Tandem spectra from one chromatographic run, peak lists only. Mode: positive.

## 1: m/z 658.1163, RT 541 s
87.0428 12
108.0833 9
117.0887 17
133.0859 8
150.0994 6
166.1301 7
175.1335 10
187.0620 7
199.0986 6
206.1398 6
233.1822 7
401.2188 9
411.3601 15
447.3003 7
505.3352 10
621.4141 6
654.5330 6
654.9577 7
655.4692 10
655.5069 16
656.4082 10
658.1115 100

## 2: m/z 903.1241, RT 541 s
99.0792 6
175.1300 3
231.0404 3
264.9912 2
265.0903 3
369.7730 4
389.2684 3
434.9487 2
447.2774 2
543.3963 3
564.3915 4
601.4607 3
796.5104 2
854.5836 4
888.6203 2
898.5954 4
899.6419 3
900.1472 3
900.6376 11
901.1422 7
901.6221 17
903.1234 100

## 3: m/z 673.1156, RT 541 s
89.0586 41
93.0755 35
108.0855 34
133.0921 38
200.9722 33
205.1422 34
255.1151 35
301.2661 35
355.2642 36
393.3693 51
411.3649 55
424.3917 47
437.2839 42
535.4280 38
561.8694 36
563.3922 41
642.3831 35
658.7717 36
669.5224 44
670.4619 100
671.4894 69
671.5755 55

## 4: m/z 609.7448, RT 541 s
108.0848 6
111.0713 7
117.0838 7
117.0969 6
121.1016 19
137.0467 6
176.1328 6
193.0144 7
224.1488 9
224.1696 6
253.9259 8
308.2906 6
312.1883 7
377.2204 6
525.3372 6
582.9609 8
603.7211 7
604.4849 6
606.6077 12
607.3969 7
607.4853 7
609.7449 100

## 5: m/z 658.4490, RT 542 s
99.0810 7
117.0907 11
186.1168 10
195.1488 5
223.8043 5
233.1723 7
253.8417 6
264.1802 5
277.1668 5
360.1361 5
401.2287 17
403.2479 9
483.3753 5
565.8294 5
593.3843 6
653.2195 5
655.3210 6
655.4475 7
655.5093 13
656.4142 5
656.4764 6
658.4449 100

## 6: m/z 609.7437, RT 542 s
101.0965 4
108.0827 5
129.0849 5
135.0950 5
204.1547 4
233.1744 7
306.2055 5
331.2001 7
411.3694 6
425.3819 6
443.0414 5
493.1428 5
604.8511 7
606.5128 7
606.5984 13
607.3964 8
607.4303 9
607.4753 7
607.5167 9
607.5891 10
607.8580 7
609.7454 100

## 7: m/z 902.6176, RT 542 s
87.0439 4
115.0764 3
157.1043 4
204.1476 4
210.1353 4
233.1758 9
266.1795 4
273.1834 3
354.3624 4
389.2651 3
410.7955 4
441.3075 4
505.3384 8
621.4208 5
759.5152 4
830.5429 4
834.3113 4
899.6168 7
900.1368 4
900.6456 10
900.7026 6
902.6258 100

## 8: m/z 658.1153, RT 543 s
117.0894 5
136.0902 7
151.1069 8
166.1275 5
175.1330 5
193.0833 4
403.2370 5
419.2663 5
429.2819 6
429.3246 6
503.2131 4
505.3226 6
591.8735 5
601.4548 5
609.4565 5
621.4150 6
655.4245 7
655.4630 8
655.5341 7
656.4613 8
656.5165 6
658.1078 100

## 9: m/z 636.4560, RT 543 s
87.0446 44
101.0602 35
101.0904 39
108.0848 100
175.1332 66
233.1721 46
243.1573 40
244.1575 39
280.1827 45
303.2029 41
349.2550 39
380.2311 39
402.2871 46
467.2731 65
568.0211 36
574.8889 38
576.3766 40
632.9075 44
633.4379 56
633.5079 87
634.4344 89
634.5197 46

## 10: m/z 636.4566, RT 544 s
101.0751 22
117.0868 15
156.0918 16
161.1142 17
173.0770 21
176.1364 24
211.0913 61
228.8184 15
233.1684 21
244.1779 21
247.8261 26
282.1930 17
313.3049 19
324.2173 16
431.2863 18
619.4780 21
619.6722 17
633.4445 37
634.1022 17
634.4580 28
634.5224 29
636.4653 100

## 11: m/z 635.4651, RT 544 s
81.0310 6
89.0577 11
159.1206 7
175.1321 13
210.9975 7
211.0914 19
227.0209 7
233.1739 6
247.8270 12
281.1764 7
295.1733 6
359.0341 7
373.7408 7
391.1020 8
401.2631 7
433.2692 9
447.2905 8
491.2801 7
633.4251 23
633.4989 19
633.7512 7
635.4614 100

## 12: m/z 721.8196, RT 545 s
101.0694 11
101.1077 15
117.0882 13
137.1057 15
175.1322 24
206.1425 24
233.1714 12
262.8424 12
360.2589 11
361.2270 11
389.2492 13
395.3744 22
496.2249 13
683.7007 11
688.1372 11
701.4661 11
718.5428 10
718.6033 10
719.5188 14
719.5510 16
720.1940 10
721.8091 100

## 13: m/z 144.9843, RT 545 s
121.9654 100
122.9684 2
123.9642 2
131.9603 30
144.9815 30

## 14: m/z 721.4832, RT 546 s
85.0957 8
113.0708 10
131.0860 9
195.1095 8
211.0902 8
233.1771 8
244.1515 9
262.2631 10
281.2999 10
282.2899 11
288.1889 8
289.1223 8
422.3896 9
424.2713 8
467.8686 11
477.2817 8
682.0268 8
703.4498 10
719.4531 9
719.5291 17
719.6314 8
721.4777 100

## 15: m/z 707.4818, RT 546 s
89.0613 15
108.0847 16
117.0902 34
140.0907 18
175.1347 44
209.0850 16
215.1511 16
237.1509 15
264.1839 14
334.2261 15
345.2303 17
358.2064 14
381.4657 15
497.3221 14
533.3412 17
561.3444 20
700.9527 16
704.6384 15
705.4953 17
705.5261 18
705.9241 17
707.4795 100

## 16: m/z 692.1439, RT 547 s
101.0802 41
137.1048 38
186.1186 47
204.1564 44
266.1850 40
267.1759 45
270.1515 36
331.7323 33
396.9207 58
427.3334 31
447.2906 47
467.2967 32
481.3194 33
493.6605 35
505.8127 39
526.0520 57
569.3724 33
593.3867 41
681.4847 41
689.4745 74
689.5229 100
690.4778 88

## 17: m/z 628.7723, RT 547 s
99.0787 59
101.0962 44
166.1242 55
193.0794 41
196.1396 45
235.1586 42
251.1831 44
273.1839 42
288.0467 41
312.2953 41
345.2090 44
371.2466 49
375.2299 42
389.2555 52
411.3542 53
413.9942 45
433.2823 62
447.2745 44
449.3276 41
625.4883 52
626.4975 67
628.7752 100

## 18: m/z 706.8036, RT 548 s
81.0360 11
89.0586 14
101.0757 11
108.0854 14
137.1024 15
233.1671 13
263.1942 12
265.1079 10
369.3364 10
371.3053 10
390.3173 10
396.3587 13
451.3403 14
665.3717 13
671.4605 11
703.4384 11
703.4950 14
703.5258 19
704.5077 33
704.6544 18
705.1547 12
706.8084 100

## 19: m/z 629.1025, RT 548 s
87.0475 31
99.0831 38
108.0846 100
117.0898 47
133.0824 24
166.1306 24
175.1248 26
195.8087 33
214.1318 33
228.8163 28
234.1993 33
273.1937 50
279.1981 24
302.2176 24
319.1892 30
389.2549 33
403.2096 25
453.0327 25
491.3181 41
625.4275 28
627.0335 27
627.4574 34

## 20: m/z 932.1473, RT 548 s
101.0968 6
168.1229 7
186.9883 6
226.1704 6
271.1945 5
285.2161 8
313.2351 5
322.1345 6
344.2316 8
369.7736 7
446.2746 5
513.4294 5
553.3167 6
667.4748 5
787.0051 6
915.5869 6
927.5743 9
929.6519 9
929.9796 6
930.3181 7
930.6271 15
932.1465 100

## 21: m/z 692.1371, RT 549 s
99.0796 7
108.0879 7
115.0748 10
137.0654 7
137.1073 8
145.1039 7
161.1234 9
166.1238 10
184.9835 7
186.1220 29
233.1761 12
257.1402 10
279.1753 7
307.7031 7
372.2398 7
679.4673 7
689.4899 17
689.5352 16
690.4838 19
690.5468 8
690.5846 10
692.1297 100

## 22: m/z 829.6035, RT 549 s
121.0982 5
175.1241 5
177.0908 5
184.0716 13
227.2042 9
228.1896 5
233.1891 5
295.2335 5
397.3401 4
413.3718 4
529.3663 4
562.3752 5
627.4385 5
701.1031 5
770.5117 12
825.5711 6
825.6503 8
827.0765 4
827.6896 4
827.7565 4
827.9072 8
829.5997 100

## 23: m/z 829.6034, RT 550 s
118.0954 3
124.0451 4
187.0770 4
193.1130 3
217.1002 3
244.1313 3
282.3084 3
400.2726 3
523.9651 4
663.4526 4
692.1473 4
721.4689 3
770.4977 5
784.8291 5
798.6906 3
825.6513 8
826.6188 7
826.7090 3
827.0316 3
827.5933 12
827.6537 4
829.5999 100

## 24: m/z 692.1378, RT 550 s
117.0917 12
157.1032 9
158.0898 8
195.1490 11
216.1334 9
225.1829 9
233.1737 13
293.1974 7
311.3105 9
325.2160 8
338.1095 7
395.7895 7
411.2410 7
413.8264 7
505.3309 8
549.3707 7
555.3459 7
569.7335 7
655.3901 7
689.9678 14
690.5385 8
692.1313 100

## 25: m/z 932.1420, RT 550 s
117.0782 3
117.0946 5
171.1058 6
251.1281 4
295.1914 4
301.1821 4
305.2076 3
349.2655 4
389.7290 4
515.3687 4
706.7891 4
813.5495 3
823.2116 4
861.5250 4
909.1163 4
910.8546 3
928.6525 5
929.1708 4
929.6713 6
930.1223 7
930.5771 3
932.1393 100

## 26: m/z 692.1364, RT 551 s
137.1045 6
221.2039 6
233.0711 6
257.1649 6
298.8879 8
305.8661 5
306.9297 6
311.2097 6
319.2214 6
337.2311 5
391.2237 6
439.3311 6
537.8770 6
551.7057 6
576.2564 6
648.7697 6
688.4910 6
689.5242 9
689.5913 6
689.9890 6
690.5072 6
692.1288 100

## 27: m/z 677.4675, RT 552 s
81.0303 13
99.0794 15
108.0847 14
115.0771 11
117.0918 33
157.1177 24
195.1462 16
195.8030 17
233.1794 11
273.1928 22
281.1807 11
302.2492 11
451.7986 12
674.4652 26
674.5154 14
674.5570 13
674.9720 39
675.4667 18
675.5226 19
675.6314 17
675.7995 14
677.4575 100

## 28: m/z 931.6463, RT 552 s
117.0879 5
160.0171 4
173.0771 5
175.1284 6
204.1521 6
361.2757 4
406.9503 4
473.2843 5
584.4468 4
603.4169 5
652.7109 5
690.4700 5
764.5071 7
851.5601 5
855.1065 6
884.6281 5
928.6138 9
928.7198 5
929.1819 6
929.6802 10
930.1444 8
931.6391 100

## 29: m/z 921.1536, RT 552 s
186.1213 62
229.9200 65
244.1703 56
319.7460 43
351.2472 33
360.2488 69
387.2327 33
389.2527 37
429.2722 39
505.3355 33
539.1663 34
565.9514 61
566.9886 42
619.4083 36
621.4043 53
677.9759 80
679.4656 87
790.0005 100
795.5457 64
853.5867 37
917.1332 68
919.1833 36

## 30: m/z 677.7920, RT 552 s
89.0584 9
99.0806 19
117.0920 25
166.1257 21
195.1430 7
227.1985 10
233.1752 9
234.8298 8
257.1871 9
282.2798 8
316.2112 10
317.8763 7
359.2884 6
495.4127 7
637.4196 6
674.4849 10
674.6293 14
674.9435 7
675.5165 9
675.5843 10
675.9764 11
677.7945 100
